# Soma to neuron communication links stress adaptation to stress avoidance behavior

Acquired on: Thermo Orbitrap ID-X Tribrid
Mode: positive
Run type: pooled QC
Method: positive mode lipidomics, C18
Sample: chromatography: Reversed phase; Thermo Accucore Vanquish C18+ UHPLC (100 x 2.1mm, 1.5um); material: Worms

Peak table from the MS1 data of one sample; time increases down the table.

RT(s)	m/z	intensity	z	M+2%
1057	914.7663	3.4e5	-	-
1057	886.7337	3.3e5	-	-
1058	800.6606	1.2e6	1	15
1058	596.5976	1.2e6	1	-
1058	841.6871	3.4e5	-	-
1060	784.6232	3.1e5	1	-
1060	692.6165	2.8e5	-	-
1061	815.6999	9.9e5	1	-
1061	769.6661	7.5e5	1	-
1061	798.7178	6.5e5	1	-
1061	733.5944	5.2e5	1	13
1061	810.5981	2.9e5	-	-
1061	681.5856	2.8e5	-	-
1061	798.6819	2.6e5	-	-
1061	812.7336	2.3e5	-	-
1063	626.6080	7.4e5	1	-
1063	826.6320	6.6e5	1	-
1063	780.5876	2.6e5	-	-
1063	784.7025	1.9e5	1	-
1066	695.7021	1.5e6	1	-
1066	666.6507	1.5e6	1	-
1066	653.6554	9.9e5	1	-
1066	803.6998	9.8e5	1	14
1066	709.7180	7.5e5	1	-
1066	1052.7640	3.1e5	-	-
1066	692.5823	2.7e5	-	-
1066	746.6277	2.6e5	1	-
1066	681.6865	2.5e5	-	-
1067	660.5900	1.7e6	1	8
1067	683.6658	8.2e5	1	-
1067	725.7128	5.7e5	1	-
1067	1370.3825	4.2e5	-	-
1067	642.5667	3.4e5	-	-
1067	696.6617	2.6e5	-	-
1067	670.5975	1.9e5	-	-
1067	731.6010	1.4e5	-	-
1069	680.6185	5.9e5	1	-
1069	657.5426	5.7e5	1	-
1070	408.2591	4.5e5	-	-
1070	368.2278	1.5e5	-	-
1072	692.6159	9.7e5	1	-
1072	858.6599	6.3e5	1	28
1072	654.5668	5.7e5	1	-
1072	715.6920	5.4e5	-	-
1072	886.6914	5.0e5	-	-
1072	796.6233	3.9e5	-	-
1072	682.5989	3.6e5	-	-
1072	728.6399	3.1e5	1	-
1072	626.5717	3.1e5	-	-
1073	815.6997	1.6e6	1	14
1073	640.6239	1.6e6	1	9
1073	611.5719	1.4e6	1	-
1073	575.5008	1.2e6	1	-
1073	596.5611	5.0e5	-	-
1073	744.6134	4.9e5	1	-
1073	654.6396	3.8e5	-	-
1073	848.7277	3.4e5	-	-
1073	772.6445	2.1e5	-	-
1073	773.6487	1.9e5	-	-
1073	888.7056	1.9e5	-	-
1073	617.5496	1.7e5	-	-
1075	680.5821	1.1e6	1	-
1075	708.6138	5.5e5	1	-
1075	850.6738	4.5e5	1	-
1076	756.6139	1.7e5	1	-
1078	844.6785	8.5e5	1	14
1078	867.6920	4.9e5	1	-
1078	390.2486	4.5e5	-	-
1078	814.6320	4.1e5	1	-
1078	350.2173	4.0e5	1	-
1078	818.6631	3.4e5	1	-
1078	593.5979	3.3e5	-	-
1078	678.6030	2.8e5	-	-
1078	316.2118	2.2e5	-	-
1078	680.7025	1.6e5	-	-
1079	860.7179	1.3e6	1	-
1079	290.1962	1.7e5	-	-
1079	433.2543	1.5e5	-	-
1081	776.6166	1.5e5	-	-
1083	786.6397	1.6e5	1	-
1084	877.7362	4.1e5	1	-
1086	674.6056	1.6e6	1	-
1086	734.6294	1.0e6	1	-
1086	697.6817	7.4e5	1	-
1086	622.6134	6.4e5	-	-
1086	666.6031	3.3e5	1	-
1086	711.5534	2.8e5	-	-
1086	294.1911	1.8e5	-	-
1087	568.5663	3.8e5	1	-
1089	640.5875	1.7e6	1	-
1089	749.5475	1.4e6	1	-
1089	727.5659	1.1e6	-	-
1089	756.6133	9.5e5	1	-
1089	785.6188	8.5e5	-	-
1089	645.5429	4.9e5	1	-
1089	814.6711	2.6e5	1	-
1089	668.6193	2.5e5	-	-
1090	684.6498	1.6e6	-	-
1090	798.7179	1.5e6	-	-
1090	632.5951	5.6e5	-	-
1090	697.7178	3.1e5	-	-
1090	678.6393	1.7e5	-	-
1092	600.5560	1.3e6	-	-
1092	842.7075	9.7e5	-	-
1092	696.6142	9.5e5	1	-
1092	694.5979	8.7e5	1	-
1092	738.6606	2.9e5	-	-
1092	824.6137	2.7e5	-	-
1093	753.4277	6.5e5	-	-
1093	432.2954	4.8e5	1	-
1093	392.2643	4.3e5	-	-
1093	673.5377	3.6e5	-	-
1093	680.5817	3.2e5	-	-
1093	490.3373	3.1e5	-	-
1093	640.6235	2.7e5	-	-
1093	390.2850	2.7e5	-	-
1093	614.5720	2.6e5	-	-
1093	344.2431	2.4e5	-	-
1093	434.3110	2.4e5	-	-
1093	376.2693	2.4e5	-	-
1093	460.2904	2.3e5	-	-
1093	386.2537	2.0e5	-	-
1093	400.2693	1.9e5	-	-
1093	504.3165	1.8e5	-	-
1093	450.2697	1.8e5	-	-
1093	474.3061	1.8e5	-	-
1093	532.3478	1.6e5	-	-
1095	448.2904	6.0e5	1	-
1095	462.3061	5.1e5	1	-
1095	404.2642	4.7e5	1	-
1095	388.2693	4.3e5	1	-
1095	418.2799	3.7e5	1	-
1095	374.2537	3.4e5	-	-
1095	478.3009	2.9e5	-	-
1095	506.3323	2.8e5	-	-
1095	360.2380	2.7e5	-	-
1095	434.2747	2.6e5	1	-
1095	446.2747	2.5e5	-	-
1095	422.2747	2.5e5	-	-
1095	476.3216	2.4e5	-	-
1095	358.2588	2.3e5	-	-
1095	522.3272	2.2e5	-	-
1095	430.2798	2.0e5	-	-
1095	444.2955	2.0e5	-	-
1095	488.3217	2.0e5	-	-
1095	534.3271	1.9e5	-	-
1095	536.3429	1.7e5	-	-
1095	362.2537	1.7e5	-	-
1095	472.3267	1.6e5	-	-
1095	466.2646	1.5e5	-	-
1095	386.2901	1.5e5	-	-
1096	753.7439	1.8e6	1	-
1096	859.7257	1.3e6	1	22
1096	709.7178	1.1e6	1	-
1096	647.4871	7.3e5	-	-
1096	1326.2225	6.6e5	-	-
1096	817.7156	3.7e5	1	-
1096	332.2068	3.4e5	-	-
1096	644.5949	3.3e5	-	-
1096	306.1911	3.1e5	-	-
1096	274.2740	2.3e5	-	-
1096	378.2486	2.3e5	-	-
1096	372.2744	2.3e5	-	-
1096	564.3743	2.1e5	-	-
1096	432.2591	1.9e5	-	-
1096	480.2802	1.8e5	-	-
1096	424.2541	1.7e5	-	-
1098	1304.2402	1.6e6	1	-
1098	947.2861	1.5e6	1	69
1098	725.6653	1.5e6	1	16
1098	604.6023	8.7e5	-	-
1098	742.6926	8.6e5	1	-
1098	710.6766	6.6e5	1	-
1098	714.6241	4.8e5	1	-
1098	679.5872	2.5e5	-	-
1098	394.2434	1.8e5	-	-
1098	832.6785	1.5e5	-	-
1098	826.7856	1.4e5	-	-
1099	770.7234	1.6e6	1	14
1099	809.4837	1.6e6	1	17
1099	740.6761	1.6e6	1	-
1099	768.7072	1.2e6	1	-
1099	934.2904	6.4e5	1	87
1099	812.7701	4.5e5	1	-
1099	732.6132	3.9e5	1	-
1099	783.7184	3.5e5	-	-
1099	747.6481	3.1e5	-	-
1099	697.5974	2.6e5	-	-
1101	760.6444	1.7e5	-	-
1101	719.5793	1.5e5	-	-
1102	748.6447	1.3e6	1	-
1102	829.7154	9.1e5	1	18
1102	607.5659	5.9e5	1	-
1102	624.5925	5.3e5	1	-
1102	864.6894	3.4e5	-	-
1102	706.6316	3.3e5	1	-
1102	725.5688	3.2e5	-	-
1102	790.6916	2.8e5	-	-
1102	761.6418	2.6e5	-	-
1102	920.7092	1.8e5	1	-
1102	629.5480	1.6e5	-	-
1102	824.6982	1.6e5	-	-
1105	828.6476	3.2e5	1	-
1107	874.7322	4.2e5	-	-
1107	744.6133	2.8e5	-	-
1108	682.5978	1.5e6	1	-
1108	710.6294	7.5e5	1	-
1108	567.5711	2.9e5	-	-
1108	687.5534	2.1e5	-	-
1110	666.6031	3.6e5	1	-
1110	656.5825	2.7e5	-	-
1112	624.5928	4.6e5	-	-
1113	720.6136	1.1e6	1	-
1113	688.6213	7.8e5	1	-
1113	684.6291	3.8e5	-	-
1113	891.7515	2.8e5	1	26
1113	878.6634	2.7e5	1	-
1113	842.7030	2.0e5	-	-
1115	648.6289	1.8e6	1	-
1115	699.5533	8.4e5	1	-
1115	764.6762	7.4e5	-	-
1115	746.6294	6.4e5	1	-
1115	812.6552	4.4e5	1	-
1115	711.6974	3.8e5	-	-
1115	758.6292	3.4e5	1	-
1115	735.6242	3.4e5	-	-
1115	840.6866	2.9e5	-	-
1115	618.6183	2.8e5	-	-
1115	774.6602	2.5e5	-	-
1115	650.6085	1.9e5	-	-
1115	858.6944	1.6e5	1	-
1115	770.6296	1.4e5	-	-
1116	756.6709	1.8e6	1	-
1116	784.7024	1.6e6	1	-
1116	826.7494	7.4e5	1	-
1116	797.6975	4.0e5	-	-
1118	698.6654	1.2e6	1	-
1118	856.7236	5.5e5	1	-
1119	624.6288	1.3e6	1	-
1119	1154.7783	2.1e5	-	-
1121	654.6396	8.1e5	1	-
1121	843.7308	3.7e5	1	-
1124	688.6212	1.4e6	1	-
1124	711.6973	7.3e5	1	-
1124	872.6758	6.4e5	1	-
1124	694.6817	4.3e5	1	-
1124	753.7440	4.2e5	1	-
1124	900.7072	1.9e5	-	-
1125	618.6182	1.4e6	1	-
1125	723.7335	9.2e5	1	-
1125	658.6108	9.0e5	1	-
1125	936.7072	6.1e5	1	-
1125	681.6865	4.7e5	-	-
1125	737.7491	3.4e5	-	-
1125	621.5816	2.9e5	-	-
1125	831.7310	2.0e5	1	-
1127	756.6709	6.1e5	-	-
1127	670.5980	5.7e5	-	-
1127	816.6476	4.5e5	1	-
1128	1030.7833	6.1e5	1	28
1128	720.6471	4.0e5	-	-
1128	784.6449	3.0e5	1	-
1128	654.6034	2.1e5	-	-
1130	682.5979	1.0e6	1	-
1130	713.5688	8.5e5	1	-
1130	778.6917	8.0e5	1	16
1130	749.6394	5.1e5	1	-
1130	1004.7676	3.5e5	1	21
1130	792.7073	2.7e5	1	-
1130	656.5825	1.5e5	-	-
1130	680.6186	1.5e5	-	-
1130	875.7529	1.4e5	-	-
1131	768.7225	6.8e5	1	-
1131	860.6761	4.5e5	-	-
1131	739.6712	3.9e5	1	-
1131	703.5996	3.3e5	-	-
1131	888.7476	3.0e5	-	-
1131	681.6196	1.6e5	-	-
1131	938.7799	1.4e5	-	-
1133	581.5502	1.7e6	1	-
1133	726.6757	1.2e6	1	-
1133	668.6552	1.2e6	1	-
1133	1022.3051	9.4e5	1	-
1133	1009.3103	6.4e5	-	-
1133	603.5322	5.4e5	-	-
1134	638.6083	2.4e5	-	-
1134	904.7595	2.0e5	1	-
1136	724.6449	5.7e5	1	-
1136	772.6445	3.5e5	1	-
1137	886.6915	9.5e5	1	22
1137	914.7223	3.6e5	-	-
1139	662.6444	8.5e5	-	-
1139	762.6608	7.7e5	1	-
1139	739.5845	2.0e5	-	-
1139	804.7072	1.8e5	-	-
1140	990.7543	1.4e6	1	-
1140	650.6446	9.0e5	-	-
1140	848.6762	2.7e5	1	-
1140	778.6918	2.4e5	-	-
1140	830.6632	2.0e5	1	-
1142	825.6865	1.4e6	1	23
1142	712.6810	9.7e5	-	-
1142	700.6236	7.9e5	1	-
1142	792.7071	5.8e5	1	-
1142	1018.7830	5.5e5	1	-
1142	728.6549	3.5e5	-	-
1143	609.5816	8.4e5	-	-
1143	727.5843	4.0e5	-	-
1143	912.7071	3.9e5	1	-
1143	802.6102	3.4e5	1	-
1143	806.7231	2.6e5	-	-
1143	339.2892	1.8e5	-	-
1145	688.6235	5.0e5	-	-
1145	918.7752	2.4e5	1	-
1145	460.3268	2.1e5	-	-
1147	724.6453	7.9e5	1	-
1147	781.4590	7.4e5	-	-
1147	874.6915	6.7e5	1	21
1147	766.6918	3.4e5	-	-
1147	701.5688	2.8e5	-	-
1147	520.3477	2.2e5	-	-
1147	780.7068	2.2e5	-	-
1148	642.6030	8.7e5	1	-
1148	702.6365	8.6e5	1	-
1148	628.5874	7.4e5	1	-
1148	607.5658	5.5e5	-	-
1148	864.7648	4.6e5	1	-
1148	647.5584	4.3e5	-	-
1148	767.7595	3.4e5	-	-
1148	836.6759	2.3e5	1	-
1148	670.6346	1.8e5	-	-
1150	650.6445	1.7e6	1	-
1150	812.6546	8.3e5	1	-
1150	760.6445	5.3e5	1	-
1150	674.6445	5.0e5	-	-
1150	702.6756	3.2e5	-	-
1150	632.6335	2.8e5	-	-
1150	810.6598	2.7e5	1	-
1150	596.5974	2.3e5	-	-
1150	874.7491	2.0e5	-	-
1150	652.6241	1.7e5	-	-
1151	788.6766	2.1e5	-	-
1153	626.6081	4.8e5	1	-
1153	856.6788	3.8e5	1	-
1153	834.7181	1.5e5	1	-
1154	750.6601	1.7e6	1	13
1154	862.6916	5.6e5	1	21
1154	727.5846	4.6e5	1	-
1154	792.7073	4.5e5	-	-
1154	763.6552	2.9e5	1	-
1156	967.7559	4.2e5	-	-
1156	943.6783	2.1e5	-	-
1157	900.7647	3.4e5	1	-
1157	906.7753	2.0e5	1	-
1159	776.6762	1.6e6	1	15
1159	798.6604	4.4e5	1	-
1159	753.5998	3.8e5	1	-
1159	818.7230	2.8e5	1	-
1159	789.6715	2.6e5	-	-
1160	710.6292	1.7e6	1	12
1160	784.7182	1.6e6	1	-
1160	755.6657	8.8e5	1	-
1160	719.5946	8.4e5	-	-
1160	738.6611	7.4e5	1	-
1160	798.7333	6.0e5	-	-
1160	684.6135	2.6e5	-	-
1160	715.5854	1.6e5	-	-
1162	824.6760	8.0e5	1	-
1162	676.6600	7.7e5	-	-
1162	1097.3229	7.6e5	-	-
1162	992.7700	5.6e5	1	36
1162	862.7489	4.0e5	1	-
1162	920.7901	2.1e5	1	-
1162	813.6794	1.9e5	-	-
1163	926.7231	4.8e5	1	-
1163	928.7961	3.9e5	1	-
1163	1008.7991	3.9e5	1	30
1163	812.7334	1.6e5	-	-
1163	956.8282	1.6e5	1	-
1165	890.7802	1.1e6	1	-
1165	786.6604	5.6e5	1	-
1165	928.7377	5.3e5	-	-
1165	700.6598	3.9e5	-	-
1165	982.7829	2.9e5	-	-
1165	938.7801	2.1e5	-	-
1165	848.7332	2.0e5	1	-
1165	770.7387	1.9e5	-	-
1165	728.6907	1.6e5	-	-
1165	870.6951	1.6e5	-	-
1165	454.2646	1.5e5	-	-
1166	896.7485	9.7e5	1	27
1166	662.6446	7.7e5	1	-
1166	868.7176	6.2e5	1	-
1166	732.7225	3.9e5	1	-
1166	690.6759	3.7e5	1	-
1166	833.5847	2.6e5	-	-
1166	466.3009	1.7e5	-	-
1168	812.6755	1.8e6	-	-
1168	850.6914	7.8e5	1	-
1168	652.6601	7.7e5	1	-
